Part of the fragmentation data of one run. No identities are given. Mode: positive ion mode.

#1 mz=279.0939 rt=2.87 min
m/z 相対強度
279.0962 77
219.0588 83
214.1787 7
201.0465 9
160.0137 8
149.0244 37
134.0972 100
64.0319 6

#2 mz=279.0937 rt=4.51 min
m/z 相対強度
279.0960 79
219.0793 8
219.0588 100
149.8932 6
149.0247 27

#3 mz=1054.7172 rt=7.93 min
m/z 相対強度
1054.7242 100
1036.7021 20
832.6282 7
386.3559 12
182.7812 6

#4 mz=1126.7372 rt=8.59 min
m/z 相対強度
1110.7229 63
1084.7283 100
1066.7173 58
1048.7131 39
945.5377 19
407.2835 18
386.3551 67
308.6891 18
222.8076 19
200.7664 19
184.8548 18
148.1559 16
139.9591 15
133.1499 15
129.9821 13

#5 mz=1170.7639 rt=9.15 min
m/z 相対強度
1170.7618 100
1152.7465 22
1126.7698 29
1108.7502 23
1090.7516 15
974.5251 8
799.1094 6
791.9572 7
499.0131 7
414.3860 32
406.0999 7
385.2752 6
113.9883 4

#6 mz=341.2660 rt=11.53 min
m/z 相対強度
341.2671 100
188.9493 6
90.9329 6
64.9775 10

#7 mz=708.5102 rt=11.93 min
m/z 相対強度
708.5074 62
663.4651 36
607.4017 46
551.3387 57
495.2746 100
439.2112 35
383.1474 8
327.2069 44
283.1800 6
239.1511 3
177.1152 9
133.0879 44
89.0608 68
87.0450 5

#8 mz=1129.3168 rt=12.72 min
m/z 相対強度
431.0891 22
430.0897 17
429.0896 47
418.9961 14
416.0377 12
415.0394 17
361.0255 13
360.0311 23
359.0293 51
357.0678 32
356.0713 38
355.0704 100
344.9775 18
341.0186 30
301.0594 18
300.0634 33
299.0623 85
295.1039 13
285.0118 32
281.0521 41
241.0919 11
240.0967 14
239.0955 60
225.0435 51
222.0859 13
221.0845 71
167.0557 18
149.0448 60

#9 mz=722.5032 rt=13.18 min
m/z 相対強度
663.4642 4
607.3945 6
551.3400 8
495.2739 12
494.4879 3
439.2058 4
398.2851 99
397.2815 97
397.2208 4
347.2963 5
327.2066 70
283.1777 6
239.1509 5
195.1239 5
177.1154 16
133.0878 67
131.0723 4
94.9122 3
89.0607 100
87.0448 4

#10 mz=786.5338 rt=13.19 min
m/z 相対強度
663.4529 16
607.3912 23
551.3282 26
495.2659 46
439.2036 16
383.1413 5
124.0865 100

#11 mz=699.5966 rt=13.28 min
m/z 相対強度
699.6008 5
429.3113 13
111.1184 6
105.0019 100
97.1025 10
89.0067 6
85.1023 11
83.0866 7

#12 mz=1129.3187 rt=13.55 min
m/z 相対強度
430.0911 37
429.0897 45
418.9977 10
415.0374 14
360.0291 22
359.0287 55
356.0714 43
355.0704 100
344.9767 16
342.0193 9
341.0189 20
300.0632 31
299.0626 82
295.1034 16
286.0097 9
285.0107 27
282.0514 13
281.0522 35
268.9786 11
240.0964 13
239.0956 45
227.0226 14
226.0448 8
225.0434 43
222.0858 17
221.0849 64
167.0555 16
149.0450 51

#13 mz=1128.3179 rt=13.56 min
m/z 相対強度
1058.2582 3
503.1052 8
489.0585 4
429.0887 50
418.9938 9
415.0364 13
400.9845 5
373.0825 4
369.1222 4
359.0282 56
355.0695 100
344.9760 11
342.9977 3
341.0176 16
324.9853 3
299.0619 63
295.1032 11
285.0100 22
283.0307 4
281.0516 30
268.9789 10
239.0952 38
229.0028 3
227.0223 9
225.0428 32
221.0843 50
167.0551 12
149.0445 37

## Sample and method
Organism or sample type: Amycolatopsis japonicum
MS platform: Orbitrap ID-X
Preparation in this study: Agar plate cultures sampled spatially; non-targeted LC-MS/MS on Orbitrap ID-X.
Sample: setting: agar plate
Study: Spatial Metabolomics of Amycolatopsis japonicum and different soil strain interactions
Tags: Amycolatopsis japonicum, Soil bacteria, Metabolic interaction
